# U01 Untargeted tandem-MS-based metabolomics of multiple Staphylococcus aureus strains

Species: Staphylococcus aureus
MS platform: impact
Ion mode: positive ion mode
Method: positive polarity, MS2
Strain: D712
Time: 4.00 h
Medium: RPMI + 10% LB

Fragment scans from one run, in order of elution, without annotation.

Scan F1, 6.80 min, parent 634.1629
data <- data.frame(mz = c(223.063, 224.061, 225.068, 227.036, 269.995, 285.003, 301.068, 343.027, 355.067, 356.065, 357.072, 358.069, 359.065, 634.159),
  intensity = c(0.250, 0.165, 0.289, 0.214, 0.143, 0.230, 0.168, 0.146, 0.129, 0.160, 0.433, 0.206, 0.179, 1.000))

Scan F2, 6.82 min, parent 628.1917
data <- data.frame(mz = c(223.065, 224.065, 225.045, 266.999, 281.052, 285.011, 299.058, 300.057, 355.071, 356.072, 357.065, 359.030, 371.095, 429.096),
  intensity = c(0.566, 0.134, 0.404, 0.177, 0.178, 0.407, 0.501, 0.107, 1.000, 0.379, 0.215, 0.228, 0.151, 0.107))

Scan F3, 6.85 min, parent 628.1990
data <- data.frame(mz = c(167.045, 223.062, 225.043, 266.993, 281.048, 284.997, 299.056, 300.062, 341.023, 355.067, 356.065, 357.057, 359.024, 371.101),
  intensity = c(0.142, 0.406, 0.218, 0.182, 0.164, 0.430, 0.390, 0.168, 0.212, 1.000, 0.272, 0.226, 0.160, 0.161))

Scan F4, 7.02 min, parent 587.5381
data <- data.frame(mz = c(80.948, 103.042, 132.988, 176.064, 196.979, 206.899, 208.956, 218.914, 255.990, 266.865, 304.822, 455.992, 585.462),
  intensity = c(0.594, 0.777, 0.567, 0.824, 0.696, 0.547, 0.527, 0.703, 0.730, 0.567, 0.567, 0.656, 1.000))

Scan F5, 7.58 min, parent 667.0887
data <- data.frame(mz = c(393.948, 413.977, 476.026, 477.978, 540.013, 540.070, 558.007, 621.853, 622.040, 622.946, 623.005, 623.036, 624.014, 624.048),
  intensity = c(0.018, 0.029, 0.020, 0.037, 0.044, 0.022, 0.025, 0.023, 1.000, 0.027, 0.116, 0.118, 0.022, 0.041))

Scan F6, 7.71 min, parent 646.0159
data <- data.frame(mz = c(129.103, 199.059, 278.849, 282.944, 295.983, 316.889, 338.141, 340.974, 368.928, 375.792, 578.001, 643.960, 644.029, 644.139),
  intensity = c(0.061, 0.051, 0.066, 0.051, 0.070, 0.053, 0.066, 0.052, 0.050, 0.075, 0.064, 0.070, 1.000, 0.102))

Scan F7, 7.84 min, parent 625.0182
data <- data.frame(mz = c(331.957, 393.979, 413.984, 415.984, 455.985, 476.004, 477.991, 540.010, 541.015, 558.022, 622.029, 623.032),
  intensity = c(0.016, 0.030, 0.016, 0.016, 0.023, 0.023, 0.054, 0.125, 0.029, 0.038, 1.000, 0.295))

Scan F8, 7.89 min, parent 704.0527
data <- data.frame(mz = c(246.930, 373.107, 385.847, 393.971, 462.875, 530.894, 575.978, 644.022, 645.028, 646.036, 646.367),
  intensity = c(0.056, 0.057, 0.050, 0.051, 0.057, 0.049, 0.050, 1.000, 0.162, 0.057, 0.052))

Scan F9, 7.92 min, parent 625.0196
data <- data.frame(mz = c(289.941, 331.954, 351.960, 393.968, 413.974, 415.974, 455.984, 475.990, 477.989, 540.005, 541.008, 558.015, 622.027, 623.031),
  intensity = c(0.014, 0.021, 0.019, 0.031, 0.017, 0.021, 0.026, 0.024, 0.040, 0.122, 0.035, 0.030, 1.000, 0.316))

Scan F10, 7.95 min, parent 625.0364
data <- data.frame(mz = c(331.954, 393.972, 413.978, 415.970, 455.996, 475.997, 477.990, 478.995, 539.922, 540.000, 541.015, 558.020, 622.027, 623.031),
  intensity = c(0.022, 0.031, 0.021, 0.017, 0.023, 0.030, 0.047, 0.013, 0.014, 0.120, 0.028, 0.035, 1.000, 0.311))

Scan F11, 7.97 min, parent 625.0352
data <- data.frame(mz = c(331.955, 351.965, 393.974, 413.981, 415.971, 455.986, 475.994, 477.990, 540.007, 541.007, 558.017, 559.021, 622.029, 623.032),
  intensity = c(0.019, 0.015, 0.027, 0.023, 0.021, 0.023, 0.026, 0.052, 0.134, 0.033, 0.045, 0.015, 1.000, 0.302))

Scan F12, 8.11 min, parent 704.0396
data <- data.frame(mz = c(84.077, 175.069, 192.985, 352.886, 365.974, 366.815, 395.850, 412.883, 456.164, 530.230, 602.024, 622.045, 644.014, 645.015),
  intensity = c(0.054, 0.057, 0.066, 0.053, 0.059, 0.059, 0.075, 0.061, 0.059, 0.053, 0.129, 0.091, 1.000, 0.215))

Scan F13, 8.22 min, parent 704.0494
data <- data.frame(mz = c(86.099, 135.001, 320.851, 392.108, 393.899, 599.980, 644.001, 645.004, 660.979),
  intensity = c(0.043, 0.052, 0.053, 0.042, 0.053, 0.043, 1.000, 0.239, 0.041))

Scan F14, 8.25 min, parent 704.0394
data <- data.frame(mz = c(336.779, 431.950, 454.999, 460.472, 500.185, 508.487, 537.985, 584.109, 602.022, 643.840, 644.013, 644.994),
  intensity = c(0.053, 0.048, 0.062, 0.050, 0.051, 0.051, 0.048, 0.050, 0.067, 0.047, 1.000, 0.118))

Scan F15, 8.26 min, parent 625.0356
data <- data.frame(mz = c(331.952, 351.964, 393.971, 413.978, 415.968, 455.988, 475.996, 477.989, 478.992, 540.005, 541.011, 558.017, 622.030, 623.032),
  intensity = c(0.017, 0.014, 0.036, 0.024, 0.015, 0.028, 0.032, 0.050, 0.012, 0.124, 0.031, 0.045, 1.000, 0.310))

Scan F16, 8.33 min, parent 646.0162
data <- data.frame(mz = c(254.982, 262.896, 292.927, 383.864, 430.187, 441.010, 445.845, 474.087, 478.880, 579.042, 643.947, 644.006),
  intensity = c(0.048, 0.055, 0.049, 0.066, 0.049, 0.054, 0.056, 0.059, 0.053, 0.050, 0.216, 1.000))

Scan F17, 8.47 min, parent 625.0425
data <- data.frame(mz = c(331.955, 351.960, 393.974, 413.974, 415.978, 455.995, 475.995, 477.991, 478.985, 540.007, 541.013, 558.016, 622.030, 623.032),
  intensity = c(0.031, 0.016, 0.035, 0.025, 0.023, 0.036, 0.032, 0.069, 0.017, 0.130, 0.039, 0.045, 1.000, 0.320))

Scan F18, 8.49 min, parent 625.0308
data <- data.frame(mz = c(289.947, 331.953, 351.960, 393.966, 413.978, 415.974, 455.991, 475.997, 477.988, 540.010, 541.011, 558.020, 622.031, 623.035),
  intensity = c(0.014, 0.015, 0.014, 0.028, 0.020, 0.015, 0.027, 0.031, 0.045, 0.114, 0.033, 0.046, 1.000, 0.290))

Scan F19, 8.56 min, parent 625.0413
data <- data.frame(mz = c(331.951, 351.960, 393.973, 413.979, 415.979, 455.987, 475.995, 477.988, 540.008, 541.011, 558.015, 559.017, 622.033, 623.037),
  intensity = c(0.016, 0.015, 0.036, 0.024, 0.028, 0.033, 0.036, 0.051, 0.145, 0.033, 0.042, 0.015, 1.000, 0.295))

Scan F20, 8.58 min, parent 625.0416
data <- data.frame(mz = c(289.947, 290.932, 331.959, 393.974, 413.979, 415.978, 455.999, 476.001, 477.995, 540.012, 541.017, 558.025, 622.032, 623.034),
  intensity = c(0.015, 0.013, 0.023, 0.035, 0.021, 0.022, 0.027, 0.027, 0.050, 0.125, 0.031, 0.041, 1.000, 0.317))

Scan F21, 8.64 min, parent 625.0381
data <- data.frame(mz = c(289.942, 331.959, 351.959, 393.972, 413.980, 415.972, 455.990, 475.993, 477.990, 540.009, 541.011, 558.017, 622.033, 623.036),
  intensity = c(0.012, 0.015, 0.013, 0.035, 0.018, 0.021, 0.024, 0.029, 0.053, 0.113, 0.030, 0.040, 1.000, 0.277))

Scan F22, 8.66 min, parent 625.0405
data <- data.frame(mz = c(331.951, 351.964, 393.970, 413.974, 415.971, 455.994, 475.998, 477.991, 540.007, 541.013, 558.023, 559.021, 622.031, 623.034),
  intensity = c(0.017, 0.017, 0.040, 0.023, 0.017, 0.023, 0.021, 0.054, 0.132, 0.040, 0.035, 0.017, 1.000, 0.324))

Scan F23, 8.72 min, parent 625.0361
data <- data.frame(mz = c(269.937, 331.958, 351.962, 393.969, 413.970, 415.971, 455.985, 475.999, 477.985, 540.009, 541.006, 558.015, 622.026, 623.029),
  intensity = c(0.012, 0.017, 0.013, 0.031, 0.018, 0.019, 0.031, 0.031, 0.047, 0.129, 0.028, 0.042, 1.000, 0.295))

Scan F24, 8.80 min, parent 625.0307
data <- data.frame(mz = c(331.958, 393.973, 413.977, 415.979, 455.990, 475.996, 477.987, 478.988, 540.007, 541.008, 558.019, 559.015, 622.031, 623.034),
  intensity = c(0.018, 0.035, 0.024, 0.018, 0.026, 0.029, 0.044, 0.012, 0.121, 0.029, 0.038, 0.012, 1.000, 0.311))

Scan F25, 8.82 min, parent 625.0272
data <- data.frame(mz = c(331.958, 351.963, 393.969, 413.984, 415.974, 455.989, 475.995, 477.992, 478.992, 540.010, 541.012, 558.021, 622.032, 623.036),
  intensity = c(0.016, 0.011, 0.035, 0.022, 0.021, 0.025, 0.033, 0.046, 0.014, 0.133, 0.030, 0.045, 1.000, 0.305))

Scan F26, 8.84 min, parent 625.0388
data <- data.frame(mz = c(331.954, 393.975, 413.982, 415.980, 455.990, 457.992, 475.997, 477.994, 479.001, 540.011, 541.008, 558.023, 622.031, 623.036),
  intensity = c(0.028, 0.040, 0.026, 0.022, 0.030, 0.019, 0.040, 0.071, 0.013, 0.159, 0.027, 0.045, 1.000, 0.323))

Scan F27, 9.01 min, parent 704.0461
data <- data.frame(mz = c(227.064, 246.930, 255.021, 277.134, 313.022, 371.975, 396.971, 436.839, 458.919, 460.957, 493.880, 603.005, 644.019, 645.018),
  intensity = c(0.073, 0.067, 0.065, 0.049, 0.050, 0.050, 0.055, 0.067, 0.055, 0.052, 0.055, 0.049, 1.000, 0.245))
